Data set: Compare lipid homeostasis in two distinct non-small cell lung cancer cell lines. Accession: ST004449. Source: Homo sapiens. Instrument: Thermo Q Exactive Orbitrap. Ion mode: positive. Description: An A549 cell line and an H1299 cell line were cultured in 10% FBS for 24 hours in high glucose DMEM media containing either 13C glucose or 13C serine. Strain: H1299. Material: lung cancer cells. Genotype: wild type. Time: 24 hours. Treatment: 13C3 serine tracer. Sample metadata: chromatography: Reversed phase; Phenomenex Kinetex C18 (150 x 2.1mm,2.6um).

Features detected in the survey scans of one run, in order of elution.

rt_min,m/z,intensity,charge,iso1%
11.99,513.537,4.9e5,1,39
11.99,849.548,4.5e5,-,-
11.99,776.529,4.0e5,-,-
11.99,779.527,3.8e5,-,-
11.99,802.520,2.9e5,1,47
11.99,893.609,2.9e5,1,55
11.99,876.628,2.7e5,-,-
11.99,531.547,2.2e5,1,45
12.00,752.522,1.6e6,1,46
12.00,871.530,4.9e5,1,51
12.00,862.552,3.9e5,1,41
12.00,784.512,2.7e5,-,-
12.00,1198.786,1.7e5,1,112
12.01,878.575,5.6e5,1,52
12.01,567.528,5.2e5,-,-
12.01,866.574,3.3e5,1,43
12.01,647.646,2.1e5,-,-
12.02,740.548,1.5e6,1,39
12.02,813.537,1.3e6,1,40
12.02,848.609,7.5e5,1,43
12.02,870.591,3.8e5,1,53
12.02,907.690,2.5e5,-,-
12.02,778.505,2.2e5,1,52
12.03,883.530,6.2e5,1,51
12.03,795.514,2.3e5,1,50
12.04,833.514,1.6e6,1,45
12.04,861.548,7.0e5,-,-
12.04,613.271,4.9e5,1,23
12.04,800.579,4.3e5,-,-
12.04,790.558,3.7e5,1,54
12.04,810.528,2.8e5,-,-
12.04,773.532,2.4e5,-,-
12.05,811.533,1.7e6,1,49
12.05,651.534,1.2e6,1,48
12.05,911.564,4.9e5,1,63
12.05,828.559,6.5e5,1,51
12.05,933.545,3.3e5,1,66
12.05,826.595,2.9e5,-,-
12.05,855.496,2.4e5,1,48
12.06,928.590,5.2e5,1,53
12.06,1047.693,1.8e5,-,-
12.06,738.563,1.7e5,1,42
12.07,696.475,2.0e5,1,45
12.08,757.537,4.6e5,1,46
12.09,1065.704,1.4e6,1,71
12.09,709.608,1.4e6,-,-
12.09,789.537,1.2e6,1,43
12.09,665.494,2.8e5,-,-
12.09,786.527,2.8e5,-,-
12.09,533.355,2.7e5,2,58
12.09,650.510,2.4e5,1,32
12.09,1068.713,2.2e5,-,-
12.09,669.446,1.8e5,-,-
12.09,748.571,1.7e5,1,37
12.10,787.531,4.2e5,-,-
12.11,890.574,5.4e5,-,-
12.11,895.530,4.4e5,1,60
12.11,524.350,4.1e5,2,46
12.11,805.541,2.1e5,-,-
12.12,1067.710,6.3e5,-,-
12.12,529.564,2.4e5,-,-
12.12,873.548,7.3e5,1,46
12.12,1015.723,5.8e5,1,57
12.12,777.537,4.5e5,-,-
12.12,1054.708,3.0e5,-,-
12.12,1062.632,2.8e5,1,54
12.12,762.572,2.2e5,1,61
12.13,844.613,5.7e5,1,46
12.13,585.523,3.1e5,1,39
12.13,891.578,2.8e5,-,-
12.13,708.552,1.9e5,-,-
12.13,649.401,1.9e5,-,-
12.14,800.587,9.2e5,-,-
12.14,664.491,7.1e5,-,-
12.14,1032.727,5.6e5,-,-
12.14,549.487,5.1e5,-,-
12.14,538.518,4.3e5,1,44
12.14,710.510,2.5e5,1,37
12.14,845.552,2.5e5,1,48
12.15,862.624,8.7e5,1,60
12.15,520.508,8.2e5,1,37
12.15,802.595,3.0e5,-,-
12.15,737.515,2.1e5,1,61
12.16,739.522,6.1e5,-,-
12.16,518.492,2.8e5,1,35
12.16,750.562,2.2e5,1,60
12.16,736.511,2.1e5,-,-
12.17,712.526,5.2e5,1,48
12.18,801.591,4.3e5,-,-
12.18,536.503,2.2e5,-,-
12.18,555.292,1.8e5,-,-
12.19,680.545,1.5e6,1,47
12.19,729.525,5.4e5,-,-
12.19,878.619,2.7e5,1,69
12.19,1674.089,6.0e5,1,98
12.19,862.537,2.7e5,-,-
12.19,740.525,2.6e5,1,47
12.19,550.217,2.0e5,-,-
12.19,1408.036,1.9e5,1,85
12.20,720.537,7.3e5,1,45
12.20,1696.071,6.8e5,1,83
12.20,716.520,2.9e5,1,51
12.20,550.490,2.2e5,-,-
12.21,794.553,7.3e5,1,40
12.21,875.504,5.3e5,1,59
12.21,658.524,4.7e5,1,44
12.21,899.564,4.1e5,1,45
12.21,826.595,3.2e5,-,-
12.21,948.330,2.8e5,1,54
12.22,881.512,5.1e5,1,52
12.22,699.245,3.7e5,1,30
12.22,721.584,2.7e5,1,49
12.22,789.590,2.6e5,-,-
12.23,639.534,8.5e5,1,52
12.23,799.584,2.5e5,-,-
12.23,947.524,2.1e5,2,78
12.24,679.448,1.9e5,1,68
12.24,921.546,1.9e5,1,44
12.24,803.598,1.8e5,-,-
12.25,662.475,5.1e5,1,64
12.25,788.588,5.0e5,-,-
12.25,789.470,4.3e5,2,74
12.25,611.539,3.2e5,1,64
12.25,916.591,2.9e5,-,-
12.25,1602.079,2.8e5,1,66
12.25,622.480,2.0e5,-,-
12.26,871.569,3.6e5,1,56
12.26,960.532,1.0e6,2,110
12.26,1263.830,1.0e6,1,73
12.26,785.512,9.4e5,1,57
12.26,736.490,6.7e5,1,46
12.26,971.522,2.1e5,2,108
12.27,790.247,8.9e5,1,67
12.27,784.509,6.6e5,-,-
12.27,627.361,2.9e5,-,-
12.27,1466.908,2.3e5,1,92
12.27,1354.289,1.7e5,-,-
12.29,711.540,1.0e6,1,36
12.29,1245.819,2.1e5,-,-
12.29,809.501,1.8e5,-,-
12.30,738.646,3.1e5,1,52
12.31,736.584,4.3e5,1,52
12.31,623.535,3.9e5,-,-
12.31,1626.086,2.1e5,1,56
12.31,648.496,1.8e5,-,-
12.32,787.489,2.7e5,-,-
12.33,715.582,1.7e6,1,45
12.33,594.485,1.1e6,1,35
12.33,513.536,9.2e5,-,-
12.33,719.569,8.5e5,1,49
12.33,752.579,5.9e5,1,42
12.33,718.581,3.4e5,-,-
12.33,901.520,2.9e5,-,-
12.33,1748.102,2.4e5,-,-
12.33,852.553,1.3e6,1,48
12.33,692.592,9.2e5,-,-
12.33,690.506,5.7e5,1,57
12.33,674.583,5.0e5,-,-
12.33,1628.095,3.4e5,1,89
12.33,720.589,2.8e5,-,-
12.33,581.308,2.2e5,-,-
12.33,1634.071,1.8e5,-,-
12.33,677.549,1.8e5,-,-
12.34,531.547,6.7e5,1,35
12.34,907.528,2.7e5,-,-
12.35,897.621,1.6e6,1,47
12.35,902.576,9.5e5,1,41
12.35,622.572,6.6e5,-,-
12.35,514.540,3.5e5,-,-
12.35,819.559,2.4e5,-,-
12.35,738.506,1.9e5,-,-
12.35,719.586,1.9e5,-,-
12.35,1749.107,1.8e5,-,-
12.36,686.556,1.5e6,1,44
12.36,668.545,8.1e5,1,33
12.36,800.519,2.3e5,-,-
12.36,624.539,2.1e5,-,-
12.36,892.589,2.0e5,-,-
12.37,708.538,2.6e5,-,-
12.37,1460.068,1.8e5,1,93
12.38,565.518,7.1e5,1,39
12.38,813.533,5.6e5,-,-
12.38,933.546,5.4e5,1,64
12.38,714.504,5.3e5,1,36
12.38,615.534,5.0e5,1,43
12.39,900.581,2.0e5,-,-
12.39,825.547,1.9e5,-,-
12.39,812.530,1.8e5,-,-
12.39,750.563,1.8e5,-,-
12.40,799.584,2.7e5,-,-
12.40,700.571,1.9e5,-,-
12.40,828.553,1.6e6,1,51
12.40,794.552,1.0e6,1,45
12.40,760.200,2.3e5,-,-
12.40,736.527,2.0e5,-,-
12.41,538.519,1.3e6,1,55
12.41,620.501,4.2e5,1,44
12.41,553.389,4.0e5,1,49
12.41,663.515,3.7e5,-,-
12.41,1751.124,2.1e5,-,-
12.41,1771.165,1.8e5,1,123
12.42,636.495,4.8e5,1,53
12.42,1026.693,4.4e5,-,-
12.42,1652.096,2.8e5,1,79
12.42,589.460,2.2e5,-,-
12.42,1750.184,2.0e5,-,-
12.43,1774.121,1.4e6,1,87
12.43,728.522,1.2e6,-,-
12.43,742.537,5.5e5,-,-
12.43,833.573,4.5e5,-,-
12.43,1028.699,3.4e5,1,36
12.43,584.327,2.6e5,-,-
12.44,662.511,1.2e6,-,-
12.44,1796.103,5.9e5,-,-
12.44,1798.110,4.3e5,1,42
12.44,603.292,4.1e5,1,39
12.44,708.553,3.9e5,1,50
12.44,857.572,2.5e5,-,-
12.44,1750.120,2.3e5,-,-
12.44,1676.103,2.3e5,1,86
12.45,775.547,3.7e5,-,-
12.45,776.520,3.5e5,1,36
12.45,869.552,3.5e5,1,58
12.45,1027.696,3.1e5,-,-
12.45,714.542,2.0e5,-,-
12.46,1678.111,4.9e5,1,96
12.46,907.038,2.3e5,-,-
12.46,832.570,7.0e5,-,-
12.46,583.323,6.3e5,-,-
12.46,1797.106,4.2e5,-,-
12.46,736.490,3.2e5,1,39
12.46,908.863,3.1e5,1,60
12.46,846.753,2.5e5,1,63
12.46,761.200,1.9e5,1,73
12.46,691.501,1.9e5,-,-
12.47,911.551,1.0e6,-,-
12.47,925.519,5.6e5,1,51
12.47,619.560,5.4e5,-,-
12.47,884.899,2.3e5,-,-
12.47,802.604,2.1e5,-,-
12.47,1702.115,1.9e5,1,64
12.48,869.848,8.9e5,-,-
12.48,672.540,4.9e5,-,-
12.49,867.842,1.0e6,-,-
12.49,814.562,7.7e5,-,-
12.49,931.528,3.0e5,-,-
12.49,986.911,2.3e5,-,-
12.49,686.510,2.2e5,-,-
12.50,693.577,8.4e5,1,41
12.50,862.539,3.0e5,-,-
12.50,736.585,2.7e5,1,72
12.51,712.491,6.4e5,1,47
12.51,698.556,6.1e5,1,51
12.51,855.801,5.8e5,-,-
12.51,879.882,5.7e5,1,73
12.51,716.565,3.8e5,1,54
12.51,886.906,2.1e5,-,-
12.52,715.574,1.1e6,1,34
12.52,872.858,7.7e5,-,-
12.52,876.872,5.8e5,-,-
12.52,563.539,5.2e5,1,52
12.52,823.568,3.6e5,1,45
12.52,821.571,1.7e5,-,-
12.53,851.564,1.1e6,1,46
12.53,877.876,7.2e5,-,-
12.53,861.535,6.0e5,-,-
12.53,615.534,5.7e5,1,46
12.53,1038.693,3.0e5,1,76
12.53,748.548,2.9e5,1,67
12.53,738.544,2.6e5,1,43
12.53,640.602,2.1e5,-,-
12.53,700.234,2.1e5,-,-
12.53,872.770,2.0e5,1,58
12.53,873.621,1.5e6,1,45
12.53,878.577,1.4e6,1,48
12.53,874.865,7.2e5,-,-
12.53,870.852,6.7e5,-,-
12.53,750.564,5.5e5,1,46
12.53,811.529,4.7e5,-,-
12.53,883.896,3.4e5,-,-
12.53,918.606,2.2e5,-,-
12.53,858.525,1.9e5,-,-
12.54,777.611,4.1e5,1,53
12.54,820.569,3.6e5,-,-
12.54,835.530,3.5e5,-,-
12.54,661.616,1.8e5,-,-
12.55,871.855,8.4e5,-,-
12.55,814.603,7.1e5,1,42
12.55,873.546,4.5e5,1,56
12.55,834.525,2.7e5,-,-
12.55,799.546,2.0e5,-,-
12.56,826.535,9.4e5,1,46
12.56,866.838,8.0e5,-,-
12.56,810.525,4.1e5,-,-
12.56,521.381,4.0e5,1,47
12.56,547.402,3.6e5,1,34
12.56,859.530,3.1e5,-,-
12.56,569.384,1.8e5,-,-
12.57,935.561,1.0e6,1,63
12.57,505.531,7.2e5,1,25
12.57,887.909,2.3e5,-,-
12.57,778.595,1.8e5,-,-
12.58,679.565,1.1e6,1,52
12.58,830.551,8.0e5,1,57
12.58,880.823,2.4e5,-,-
12.58,889.916,1.8e5,-,-
12.59,939.595,4.8e5,1,52
12.59,602.488,1.8e5,-,-
12.60,923.637,8.8e5,1,59
12.60,928.592,6.1e5,1,62
12.60,956.622,4.6e5,1,61
12.60,1092.887,2.8e5,1,82
12.60,855.740,1.7e5,1,56
12.60,826.558,6.3e5,1,65
12.60,741.519,5.8e5,-,-
12.60,648.587,4.6e5,-,-
12.60,691.575,4.3e5,1,41
12.60,888.639,3.1e5,1,53
12.60,961.577,2.2e5,-,-
12.61,803.556,9.4e5,-,-
12.61,688.527,7.4e5,1,46
12.61,801.534,4.1e5,-,-
12.61,736.646,2.7e5,-,-
12.61,798.525,2.2e5,-,-
12.61,676.490,2.0e5,1,60
12.61,784.488,1.8e5,-,-
12.62,722.563,1.8e6,-,-
12.62,802.535,1.7e6,1,46
12.62,777.547,1.6e6,1,47
12.62,778.535,1.5e6,1,33
12.62,617.549,1.4e6,1,50
12.62,766.522,3.4e5,1,55
12.62,628.397,3.2e5,1,47
12.62,894.606,2.4e5,-,-
12.62,641.432,2.4e5,2,112
12.62,899.561,2.0e5,-,-
12.63,641.549,6.4e5,1,46
12.63,732.949,4.2e5,2,77
12.63,877.579,4.0e5,-,-
12.63,799.529,1.9e5,-,-
12.63,761.525,1.8e5,-,-
12.63,1479.113,1.8e5,-,-
12.63,518.449,1.8e5,-,-
12.63,763.547,1.8e5,-,-
12.65,790.563,9.7e5,-,-
12.65,734.569,4.0e5,1,49
12.65,680.514,3.8e5,-,-
12.66,595.559,8.9e5,-,-
12.67,879.572,1.1e6,1,26
12.67,864.640,1.0e6,1,57
12.67,1426.133,3.8e5,1,124
12.67,760.489,3.7e5,-,-
12.67,1421.104,3.0e5,-,-
12.67,709.592,2.4e5,-,-
12.67,690.543,1.6e6,-,-
12.67,911.562,1.1e6,-,-
12.67,1483.121,3.9e5,1,135
12.67,1511.137,2.0e5,-,-
12.68,540.503,3.2e5,-,-
12.69,878.568,1.5e6,-,-
12.69,714.505,1.2e6,1,45
12.69,864.575,1.1e6,-,-
12.69,1459.122,5.9e5,1,85
12.69,741.531,5.3e5,-,-
12.69,1430.132,3.1e5,-,-
12.69,970.719,2.7e5,-,-
12.69,1078.344,2.1e5,-,-
12.70,856.592,8.2e5,1,81
12.70,912.565,6.1e5,-,-
12.71,861.546,8.8e5,1,46
12.71,691.546,7.7e5,1,31
12.71,510.487,6.3e5,1,32
12.71,743.536,3.1e5,-,-
12.71,732.949,2.3e5,-,-
12.71,1261.812,2.0e5,-,-
12.72,776.580,1.2e6,1,49
12.72,818.594,7.8e5,1,55
12.72,662.511,6.5e5,1,39
12.72,661.527,5.4e5,1,38
12.73,666.507,9.0e5,1,49
12.73,1210.813,3.7e5,1,95
12.73,552.506,3.0e5,-,-
12.73,502.497,2.0e5,-,-
12.73,1423.122,1.8e5,-,-
12.74,835.621,1.5e6,1,40
12.74,695.630,1.3e6,1,47
12.74,540.525,1.1e6,1,24
12.74,1425.123,2.8e5,-,-
12.74,653.549,1.6e6,-,-
12.74,724.559,1.2e6,-,-
12.74,913.580,7.8e5,1,44
12.75,738.526,2.9e5,-,-
12.75,1561.105,2.6e5,-,-
12.75,878.646,1.9e5,-,-
12.76,723.556,1.3e6,-,-
12.76,1409.106,1.2e6,1,78
12.76,641.550,9.1e5,1,46
12.76,551.503,8.5e5,-,-
12.76,901.579,3.3e5,1,73
12.76,810.523,2.9e5,1,83
